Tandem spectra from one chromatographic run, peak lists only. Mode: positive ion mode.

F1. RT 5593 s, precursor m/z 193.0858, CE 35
ions <- data.frame(peak_mz = c(133.050, 160.995),
  i = c(2, 100))

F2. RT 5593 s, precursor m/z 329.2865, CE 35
ions <- data.frame(peak_mz = c(137.043, 174.933, 177.038, 183.078, 213.100, 227.232, 229.128, 251.011, 252.993, 255.120, 311.187, 312.065, 314.028, 315.004),
  i = c(4, 5, 5, 4, 4, 5, 5, 15, 18, 9, 100, 7, 4, 3))

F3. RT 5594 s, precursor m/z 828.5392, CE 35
ions <- data.frame(peak_mz = c(273.080, 455.348, 521.599, 549.292, 559.075, 639.443, 641.498, 667.286, 755.419, 769.292, 771.308, 783.827, 797.431, 811.105),
  i = c(13, 15, 18, 13, 15, 15, 13, 21, 29, 18, 17, 12, 100, 18))

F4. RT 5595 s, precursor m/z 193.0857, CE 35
ions <- data.frame(peak_mz = c(160.969),
  i = c(100))

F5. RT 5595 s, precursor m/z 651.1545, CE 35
ions <- data.frame(peak_mz = c(270.993, 272.117, 361.236, 434.241, 475.189, 476.320, 519.168, 520.197, 563.313, 566.029, 591.627, 605.313, 633.338, 634.075),
  i = c(100, 93, 4, 5, 4, 3, 20, 100, 2, 12, 5, 2, 11, 5))

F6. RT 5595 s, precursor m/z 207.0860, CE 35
ions <- data.frame(peak_mz = c(89.014, 111.058, 122.969, 128.897, 133.018, 135.038, 145.094, 146.938, 149.105, 150.110, 150.981, 161.096, 176.017, 188.996),
  i = c(13, 6, 28, 16, 41, 7, 21, 19, 11, 9, 73, 12, 9, 100))

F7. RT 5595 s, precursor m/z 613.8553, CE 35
ions <- data.frame(peak_mz = c(367.390, 379.319, 383.189, 395.240, 423.321, 453.118, 484.301, 499.189, 516.395, 553.519, 578.493, 594.927, 595.902, 596.708),
  i = c(20, 22, 20, 19, 22, 19, 20, 22, 19, 25, 18, 100, 78, 25))

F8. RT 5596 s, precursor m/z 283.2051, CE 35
ions <- data.frame(peak_mz = c(109.051, 157.051, 159.079, 171.151, 173.086, 183.021, 209.152, 213.123, 223.192, 225.100, 237.136, 247.185, 255.165, 265.156),
  i = c(5, 7, 5, 11, 5, 5, 32, 5, 55, 62, 7, 9, 5, 100))

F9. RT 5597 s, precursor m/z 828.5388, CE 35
ions <- data.frame(peak_mz = c(352.083, 390.157, 445.439, 510.213, 520.242, 548.585, 566.358, 567.607, 602.710, 617.512, 712.102, 719.286, 742.226, 796.446),
  i = c(12, 12, 15, 20, 27, 20, 45, 12, 13, 13, 13, 12, 26, 100))

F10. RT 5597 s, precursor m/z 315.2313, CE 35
ions <- data.frame(peak_mz = c(119.021, 123.047, 133.003, 147.022, 151.133, 171.140, 173.129, 175.177, 205.165, 255.137, 265.242, 283.252, 297.266, 300.217),
  i = c(5, 3, 8, 3, 31, 7, 100, 90, 3, 7, 14, 47, 17, 5))

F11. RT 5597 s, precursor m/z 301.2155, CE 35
ions <- data.frame(peak_mz = c(173.043, 213.194, 223.217, 225.215, 233.038, 241.147, 243.144, 255.157, 259.149, 265.231, 283.213, 284.013, 286.054, 287.100),
  i = c(2, 4, 3, 5, 26, 3, 7, 3, 4, 13, 94, 2, 100, 14))

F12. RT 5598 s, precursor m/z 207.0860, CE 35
ions <- data.frame(peak_mz = c(89.020, 94.992, 119.020, 123.013, 128.906, 133.052, 145.081, 146.983, 149.018, 150.012, 151.010, 161.056, 165.213, 189.012),
  i = c(9, 5, 5, 29, 9, 37, 14, 23, 10, 6, 50, 7, 5, 100))

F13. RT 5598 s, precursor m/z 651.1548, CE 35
ions <- data.frame(peak_mz = c(271.042, 272.044, 349.059, 361.145, 403.207, 434.054, 476.379, 502.197, 519.222, 520.136, 566.175, 633.458, 634.352, 635.448),
  i = c(98, 100, 3, 3, 4, 8, 3, 3, 31, 97, 6, 16, 4, 3))

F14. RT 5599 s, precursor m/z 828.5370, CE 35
ions <- data.frame(peak_mz = c(365.332, 502.440, 547.875, 548.581, 566.289, 613.345, 640.456, 666.551, 688.899, 700.557, 770.653, 783.361, 796.340, 810.618),
  i = c(7, 8, 13, 10, 10, 8, 6, 16, 10, 5, 6, 6, 100, 8))

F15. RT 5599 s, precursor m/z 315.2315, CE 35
ions <- data.frame(peak_mz = c(106.919, 109.040, 118.947, 123.034, 133.079, 151.098, 171.056, 173.050, 175.089, 255.164, 265.165, 282.719, 283.327, 297.233),
  i = c(3, 3, 6, 6, 9, 34, 4, 90, 100, 5, 10, 5, 31, 10))

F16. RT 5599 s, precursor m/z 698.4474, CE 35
ions <- data.frame(peak_mz = c(307.348, 501.433, 531.450, 567.813, 571.167, 584.536, 631.382, 637.436, 638.525, 640.300, 645.535, 662.995, 679.348, 680.486),
  i = c(11, 100, 7, 7, 8, 13, 10, 11, 16, 7, 31, 25, 14, 34))

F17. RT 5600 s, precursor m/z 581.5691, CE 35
ions <- data.frame(peak_mz = c(251.241, 287.114, 293.112, 339.134, 351.244, 419.361, 449.167, 507.438, 519.597, 521.334, 537.315, 545.205, 563.396, 564.235),
  i = c(14, 21, 19, 13, 14, 14, 19, 19, 15, 35, 18, 37, 100, 19))

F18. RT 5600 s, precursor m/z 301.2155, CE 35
ions <- data.frame(peak_mz = c(179.041, 213.068, 233.022, 243.233, 265.233, 273.233, 283.265, 286.035, 287.176),
  i = c(2, 3, 18, 6, 11, 3, 95, 100, 18))

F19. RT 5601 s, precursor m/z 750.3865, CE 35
ions <- data.frame(peak_mz = c(570.413, 588.329, 705.512),
  i = c(21, 100, 3))

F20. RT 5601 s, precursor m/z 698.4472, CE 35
ions <- data.frame(peak_mz = c(247.155, 329.135, 452.269, 459.310, 501.504, 555.057, 600.322, 608.982, 627.129, 629.142, 645.429, 663.216, 680.502, 681.429),
  i = c(8, 7, 9, 8, 100, 7, 8, 8, 8, 7, 55, 26, 12, 11))

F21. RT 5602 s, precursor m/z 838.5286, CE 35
ions <- data.frame(peak_mz = c(397.280, 461.058, 468.465, 552.311, 557.012, 570.312, 573.442, 581.390, 620.407, 668.662, 706.529, 780.688, 794.260, 819.869),
  i = c(68, 28, 26, 29, 52, 83, 47, 26, 38, 40, 29, 37, 100, 79))

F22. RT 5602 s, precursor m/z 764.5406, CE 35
ions <- data.frame(peak_mz = c(235.975, 283.079, 303.289, 336.162, 486.249, 490.540, 513.573, 533.573, 584.986, 664.323, 704.511, 720.289, 729.202, 746.407),
  i = c(23, 30, 32, 18, 35, 21, 36, 22, 20, 26, 26, 22, 22, 100))

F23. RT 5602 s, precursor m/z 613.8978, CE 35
ions <- data.frame(peak_mz = c(352.051, 395.279, 411.045, 425.102, 440.430, 441.368, 443.114, 511.322, 521.469, 555.375, 568.151, 577.303, 594.867, 595.474),
  i = c(33, 14, 18, 18, 13, 17, 17, 18, 13, 28, 14, 24, 13, 100))

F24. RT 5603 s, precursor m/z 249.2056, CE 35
ions <- data.frame(peak_mz = c(114.955, 116.956, 134.983, 173.060, 175.131, 189.129, 191.028, 207.012, 213.083, 230.944),
  i = c(27, 9, 2, 100, 6, 4, 3, 2, 2, 15))

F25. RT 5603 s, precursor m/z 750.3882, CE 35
ions <- data.frame(peak_mz = c(570.378, 588.323),
  i = c(21, 100))

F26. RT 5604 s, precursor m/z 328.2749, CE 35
ions <- data.frame(peak_mz = c(97.115, 111.012, 131.005, 140.936, 213.981, 227.115, 250.242, 254.156, 268.254, 282.198, 292.189, 297.064, 300.096, 310.175),
  i = c(2, 4, 2, 2, 3, 3, 8, 3, 2, 5, 8, 5, 3, 100))

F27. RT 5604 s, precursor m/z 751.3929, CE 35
ions <- data.frame(peak_mz = c(521.327, 570.504, 571.463, 588.545, 589.405, 691.327, 733.368),
  i = c(2, 5, 20, 26, 100, 4, 8))

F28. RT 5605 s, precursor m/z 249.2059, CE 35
ions <- data.frame(peak_mz = c(100.913, 114.857, 116.871, 172.960, 175.165, 190.191, 213.204, 231.023),
  i = c(7, 28, 10, 100, 6, 2, 2, 12))

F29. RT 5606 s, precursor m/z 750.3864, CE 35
ions <- data.frame(peak_mz = c(519.377, 570.582, 571.372, 588.308, 589.320, 733.478),
  i = c(2, 6, 24, 25, 100, 3))

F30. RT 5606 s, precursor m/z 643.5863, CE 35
ions <- data.frame(peak_mz = c(211.117, 234.140, 261.216, 295.030, 411.409, 431.246, 447.154, 573.594, 576.949, 581.379, 584.339, 593.267, 626.016, 627.043),
  i = c(34, 42, 31, 39, 42, 36, 54, 33, 89, 34, 31, 33, 100, 99))

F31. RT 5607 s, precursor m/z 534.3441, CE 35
ions <- data.frame(peak_mz = c(298.310, 309.151, 376.294, 422.452, 432.255, 434.443, 446.241, 447.453, 456.876, 474.388, 515.504, 516.591, 517.411, 519.100),
  i = c(24, 20, 25, 46, 30, 24, 24, 26, 28, 25, 52, 100, 30, 24))

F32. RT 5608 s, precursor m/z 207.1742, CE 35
ions <- data.frame(peak_mz = c(94.975, 107.072, 108.958, 118.944, 123.007, 133.003, 136.979, 144.999, 146.984, 149.070, 150.975, 161.025, 165.028, 189.068),
  i = c(6, 4, 5, 7, 45, 29, 4, 5, 16, 9, 32, 9, 5, 100))

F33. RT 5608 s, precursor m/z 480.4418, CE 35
ions <- data.frame(peak_mz = c(165.097, 255.011, 261.065, 280.176, 293.177, 309.218, 319.362, 353.138, 366.679, 393.082, 397.424, 420.379, 462.426, 463.359),
  i = c(22, 25, 23, 23, 54, 31, 47, 36, 25, 30, 48, 86, 100, 35))

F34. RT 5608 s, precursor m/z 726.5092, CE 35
ions <- data.frame(peak_mz = c(269.203, 364.874, 395.388, 480.339, 485.399, 511.451, 529.363, 545.634, 547.359, 597.537, 639.315, 690.634, 691.268, 708.634),
  i = c(29, 18, 17, 32, 19, 51, 39, 25, 26, 100, 18, 68, 18, 67))

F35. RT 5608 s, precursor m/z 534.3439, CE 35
ions <- data.frame(peak_mz = c(225.213, 237.193, 311.023, 327.235, 381.212, 420.232, 446.275, 476.417, 484.911, 488.215, 490.807, 498.359, 516.326, 517.152),
  i = c(15, 17, 16, 26, 17, 17, 25, 17, 23, 20, 20, 18, 100, 24))

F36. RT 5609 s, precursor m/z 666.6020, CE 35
ions <- data.frame(peak_mz = c(287.143, 387.211, 407.191, 423.370, 535.116, 536.644, 537.333, 567.623, 593.481, 607.155, 607.756, 613.455, 620.911, 649.476),
  i = c(88, 26, 27, 27, 100, 35, 40, 31, 80, 26, 40, 26, 27, 85))

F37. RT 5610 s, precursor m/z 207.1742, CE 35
ions <- data.frame(peak_mz = c(88.993, 94.959, 107.054, 109.043, 118.995, 123.022, 133.086, 144.987, 147.049, 149.043, 150.967, 161.034, 165.012, 189.065),
  i = c(4, 5, 5, 3, 6, 40, 28, 5, 17, 11, 27, 11, 4, 100))

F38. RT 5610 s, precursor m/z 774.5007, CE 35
ions <- data.frame(peak_mz = c(519.174, 525.055, 527.531, 545.436, 574.197, 607.908, 640.642, 672.467, 684.673, 702.836, 724.672, 739.254, 756.128, 756.814),
  i = c(39, 36, 33, 45, 22, 21, 21, 22, 32, 33, 21, 45, 35, 100))

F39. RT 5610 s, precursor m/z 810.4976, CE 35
ions <- data.frame(peak_mz = c(406.014, 454.319, 581.233, 599.739, 610.462, 648.442, 650.416, 669.316, 749.778, 757.386, 761.369, 767.328, 775.730, 793.218),
  i = c(26, 18, 17, 22, 15, 17, 31, 15, 23, 27, 17, 17, 17, 100))

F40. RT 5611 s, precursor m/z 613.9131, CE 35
ions <- data.frame(peak_mz = c(271.241, 293.323, 334.336, 350.975, 352.338, 367.053, 482.872, 497.484, 513.141, 553.329, 555.489, 595.296, 596.311, 597.141),
  i = c(16, 21, 42, 23, 82, 18, 24, 18, 20, 40, 31, 100, 26, 37))

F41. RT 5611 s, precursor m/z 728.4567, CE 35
ions <- data.frame(peak_mz = c(254.167, 271.199, 408.367, 485.055, 513.254, 531.302, 598.706, 599.529, 627.999, 640.920, 654.255, 682.257, 692.948, 711.066),
  i = c(27, 24, 38, 58, 49, 100, 75, 50, 31, 32, 23, 26, 56, 27))

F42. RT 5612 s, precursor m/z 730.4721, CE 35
ions <- data.frame(peak_mz = c(309.104, 483.365, 501.399, 528.399, 533.438, 609.502, 613.566, 663.297, 669.772, 677.276, 694.566, 695.183, 711.630, 712.654),
  i = c(12, 21, 24, 13, 66, 16, 16, 17, 10, 100, 26, 52, 11, 13))

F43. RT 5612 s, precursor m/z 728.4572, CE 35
ions <- data.frame(peak_mz = c(293.026, 471.451, 475.277, 495.474, 513.594, 531.265, 599.419, 612.263, 668.451, 670.367, 692.850, 709.265, 710.192, 711.242),
  i = c(14, 18, 15, 20, 31, 100, 22, 18, 16, 16, 18, 16, 32, 23))

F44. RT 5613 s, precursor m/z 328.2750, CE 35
ions <- data.frame(peak_mz = c(130.906, 154.964, 199.976, 214.180, 249.060, 250.244, 282.161, 292.177, 297.208, 310.184, 311.061),
  i = c(3, 3, 3, 3, 2, 7, 3, 6, 4, 100, 3))

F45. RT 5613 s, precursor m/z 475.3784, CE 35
ions <- data.frame(peak_mz = c(255.044, 271.106, 285.118, 293.338, 341.748, 344.965, 369.280, 375.214, 387.287, 401.408, 415.283, 421.379, 439.345, 457.411),
  i = c(10, 98, 19, 10, 11, 10, 13, 9, 18, 16, 15, 11, 48, 100))

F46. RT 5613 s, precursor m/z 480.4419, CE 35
ions <- data.frame(peak_mz = c(207.172, 276.968, 279.193, 306.995, 314.048, 319.312, 334.216, 366.331, 420.443, 423.247, 424.312, 438.689, 445.666, 462.522),
  i = c(24, 19, 16, 19, 27, 18, 15, 26, 20, 23, 19, 15, 36, 100))

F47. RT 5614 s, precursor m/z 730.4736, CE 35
ions <- data.frame(peak_mz = c(501.426, 530.000, 533.308, 595.018, 626.767, 659.172, 663.304, 669.542, 677.353, 694.191, 695.193, 711.605, 712.533, 713.604),
  i = c(34, 6, 100, 11, 6, 7, 18, 6, 73, 10, 52, 10, 23, 7))

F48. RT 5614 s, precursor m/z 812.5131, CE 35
ions <- data.frame(peak_mz = c(335.095, 472.522, 482.523, 521.639, 650.475, 656.504, 659.470, 692.627, 727.333, 752.464, 767.547, 777.280, 793.942, 795.406),
  i = c(13, 9, 8, 20, 100, 10, 9, 15, 7, 11, 9, 11, 24, 12))

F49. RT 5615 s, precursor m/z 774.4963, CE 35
ions <- data.frame(peak_mz = c(265.148, 333.218, 491.318, 493.497, 545.484, 557.496, 571.548, 604.926, 612.577, 627.259, 647.801, 727.726, 730.385, 756.304),
  i = c(18, 16, 100, 19, 39, 18, 18, 22, 16, 21, 25, 28, 39, 73))

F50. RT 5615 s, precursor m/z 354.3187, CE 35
ions <- data.frame(peak_mz = c(129.071, 223.148, 224.222, 266.104, 295.343, 312.740, 313.367, 331.143, 336.269, 337.286),
  i = c(2, 3, 3, 3, 4, 14, 94, 31, 100, 4))

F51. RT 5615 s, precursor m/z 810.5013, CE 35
ions <- data.frame(peak_mz = c(247.162, 291.337, 353.328, 366.218, 387.275, 391.076, 448.359, 485.665, 528.981, 595.597, 596.537, 648.320, 665.273, 793.100),
  i = c(10, 13, 19, 15, 10, 9, 14, 14, 10, 9, 12, 10, 10, 100))

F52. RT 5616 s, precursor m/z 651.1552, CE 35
ions <- data.frame(peak_mz = c(270.992, 403.123, 433.212, 475.161, 519.115, 565.262, 632.549),
  i = c(100, 3, 5, 4, 58, 4, 2))

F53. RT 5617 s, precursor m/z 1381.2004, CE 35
ions <- data.frame(peak_mz = c(1320.634),
  i = c(100))

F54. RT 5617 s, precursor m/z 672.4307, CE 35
ions <- data.frame(peak_mz = c(292.849, 335.311, 359.174, 457.208, 475.322, 493.350, 586.768, 587.411, 619.385, 629.365, 637.208, 653.591, 654.390, 655.299),
  i = c(6, 9, 9, 9, 100, 19, 6, 13, 50, 19, 13, 8, 10, 11))

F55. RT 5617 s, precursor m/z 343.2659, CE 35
ions <- data.frame(peak_mz = c(109.089, 123.026, 165.126, 175.091, 249.075, 255.126, 279.161, 283.212, 284.217, 297.180, 301.217, 307.192, 325.167, 326.175),
  i = c(2, 5, 2, 3, 2, 4, 3, 3, 4, 3, 5, 14, 100, 3))

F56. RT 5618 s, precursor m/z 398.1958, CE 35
ions <- data.frame(peak_mz = c(221.208, 280.182, 297.072, 308.283, 310.212, 338.419, 352.274, 362.359, 366.838, 379.068, 379.701, 380.443, 381.251, 389.386),
  i = c(49, 30, 29, 34, 41, 28, 29, 28, 54, 84, 75, 100, 100, 34))

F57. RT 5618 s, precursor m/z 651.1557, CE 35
ions <- data.frame(peak_mz = c(271.074, 403.083, 433.040, 475.109, 519.058, 565.059),
  i = c(100, 2, 5, 4, 61, 5))

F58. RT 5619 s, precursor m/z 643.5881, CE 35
ions <- data.frame(peak_mz = c(267.148, 281.166, 353.272, 357.329, 513.353, 530.261, 537.717, 555.208, 575.895, 583.557, 597.330, 607.216, 607.904, 625.209),
  i = c(29, 28, 33, 31, 40, 26, 37, 33, 44, 56, 53, 28, 51, 100))

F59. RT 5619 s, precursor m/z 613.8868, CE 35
ions <- data.frame(peak_mz = c(351.134, 352.288, 426.391, 427.281, 439.404, 483.103, 499.408, 511.335, 553.546, 554.312, 560.139, 578.563, 595.417, 596.610),
  i = c(37, 28, 20, 22, 26, 22, 28, 19, 59, 33, 25, 20, 100, 43))

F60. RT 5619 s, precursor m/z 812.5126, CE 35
ions <- data.frame(peak_mz = c(499.838, 523.406, 580.198, 606.324, 615.179, 632.415, 650.363, 681.022, 691.266, 730.522, 777.578, 778.292, 794.629, 795.733),
  i = c(11, 15, 14, 18, 14, 20, 100, 14, 14, 23, 18, 10, 46, 17))

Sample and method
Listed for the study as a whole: Petroselinum crispum, blank sample
MS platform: LTQ-FT (Thermo Fisher Scientific)
Sample: treatment: greenhouse grown; organism: Petroselinum crispum; cultivar: Paramount; tissue: shoot
Dataset: LC-MS analysis of parsley
